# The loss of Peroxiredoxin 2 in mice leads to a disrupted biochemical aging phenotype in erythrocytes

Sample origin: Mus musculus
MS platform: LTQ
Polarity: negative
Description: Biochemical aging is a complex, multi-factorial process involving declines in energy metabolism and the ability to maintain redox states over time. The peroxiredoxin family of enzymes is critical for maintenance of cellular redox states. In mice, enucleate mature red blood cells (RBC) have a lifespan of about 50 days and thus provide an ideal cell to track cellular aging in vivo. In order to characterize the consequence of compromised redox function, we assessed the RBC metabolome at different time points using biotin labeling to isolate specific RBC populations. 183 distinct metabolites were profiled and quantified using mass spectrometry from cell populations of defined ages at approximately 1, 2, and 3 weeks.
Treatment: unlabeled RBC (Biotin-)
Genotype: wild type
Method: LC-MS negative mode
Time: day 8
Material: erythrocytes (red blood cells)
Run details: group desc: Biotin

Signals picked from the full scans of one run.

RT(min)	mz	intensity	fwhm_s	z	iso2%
1.19	360.1	3.8e3	2	1	-
1.19	506.0	1.1e3	3	-	-
1.19	359.1	9.7e2	4	-	-
1.20	160.2	2.0e3	14	-	-
1.20	267.2	1.6e3	4	-	-
1.20	289.9	1.4e3	2	-	-
1.21	187.2	5.7e3	3	-	-
1.21	378.0	3.5e3	2	1	10
1.22	244.2	1.4e3	19	-	-
1.22	229.8	1.3e4	2	1	-
1.22	623.6	1.7e3	2	-	-
1.22	491.0	1.4e3	1	-	-
1.22	252.2	1.2e3	4	-	-
1.22	280.6	1.1e3	4	-	-
1.22	502.9	1.1e3	2	-	-
1.22	365.2	9.5e2	3	-	-
1.23	268.2	1.4e3	2	-	-
1.23	298.3	1.3e3	4	-	-
1.24	320.4	4.1e3	3	1	-
1.25	235.0	2.2e3	3	-	-
1.25	313.5	1.2e3	4	-	-
1.25	307.2	9.7e2	6	-	-
1.25	180.1	4.8e3	3	-	-
1.25	566.1	1.5e3	2	1	-
1.25	290.0	1.1e3	2	-	-
1.25	325.2	1.0e3	3	-	-
1.25	338.6	9.7e2	5	-	-
1.26	373.8	1.1e3	5	-	-
1.26	326.3	1.1e3	7	-	-
1.27	282.5	2.5e3	5	-	-
1.27	533.2	1.5e3	4	-	-
1.27	234.2	1.0e3	2	-	-
1.28	111.2	2.4e3	5	-	-
1.28	295.3	1.2e3	7	-	-
1.28	396.7	2.1e3	3	1	-
1.28	302.1	1.8e3	3	-	-
1.28	226.3	1.5e3	5	-	-
1.28	534.0	1.1e3	4	-	-
1.29	181.1	5.2e3	2	-	-
1.29	316.8	1.7e3	5	-	-
1.29	396.1	1.0e3	3	-	-
1.30	748.2	2.4e3	2	1	-
1.30	329.0	1.5e3	4	-	-
1.32	683.7	1.4e3	2	-	-
1.32	274.2	6.8e3	2	1	-
1.32	540.2	3.9e3	2	1	6
1.32	699.8	2.4e3	2	1	-
1.32	363.4	1.2e3	5	-	-
1.32	692.1	1.2e3	2	-	-
1.32	760.4	1.1e3	3	1	-
1.32	272.4	9.7e2	5	-	-
1.33	236.1	4.4e3	3	-	-
1.33	210.1	1.8e3	5	-	-
1.33	237.1	1.4e3	3	-	-
1.33	759.5	1.1e3	2	-	-
1.34	682.2	1.2e3	3	-	-
1.35	350.0	1.2e3	3	-	-
1.35	286.4	1.2e3	7	-	-
1.35	360.0	1.1e3	3	-	-
1.35	344.2	9.6e2	5	-	-
1.37	262.6	1.1e3	5	-	-
1.38	277.9	1.4e4	2	-	-
1.38	316.4	1.9e3	9	-	-
1.38	309.1	1.4e3	3	-	-
1.38	252.2	9.6e2	2	-	-
1.38	466.0	7.7e3	3	1	13
1.38	223.0	5.1e3	2	-	-
1.38	202.2	1.4e3	3	-	-
1.39	402.3	5.1e3	2	1	-
1.39	204.2	1.2e3	13	-	-
1.39	234.1	9.5e2	5	-	-
1.40	256.1	7.9e3	2	1	-
1.40	253.4	6.1e3	3	-	-
1.40	436.9	5.1e3	1	1	14
1.40	266.5	2.4e3	4	-	-
1.40	217.0	2.3e3	5	-	-
1.40	372.9	1.9e3	3	-	-
1.40	351.4	1.8e3	2	-	-
1.40	263.4	1.8e3	3	-	-
1.40	267.4	1.7e3	3	-	-
1.40	302.1	1.4e3	2	-	-
1.40	289.1	1.3e3	3	-	-
1.40	247.2	1.2e3	4	-	-
1.40	307.4	1.1e3	4	-	-
1.40	240.2	1.0e3	4	-	-
1.40	353.2	1.0e3	2	-	-
1.40	395.6	1.0e3	2	-	-
1.41	194.1	5.7e3	3	-	-
1.41	267.0	3.8e3	4	-	-
1.41	193.1	3.0e3	2	-	-
1.41	670.1	2.9e3	2	1	-
1.41	222.2	2.7e3	4	-	-
1.41	375.2	1.9e3	2	-	-
1.41	192.1	1.5e3	3	-	-
1.41	327.1	1.0e3	4	-	-
1.41	446.2	1.0e3	2	-	-
1.41	305.0	9.8e2	3	-	-
1.41	130.2	8.8e3	3	-	-
1.41	178.3	4.9e3	3	-	-
1.41	235.1	1.2e3	6	-	-
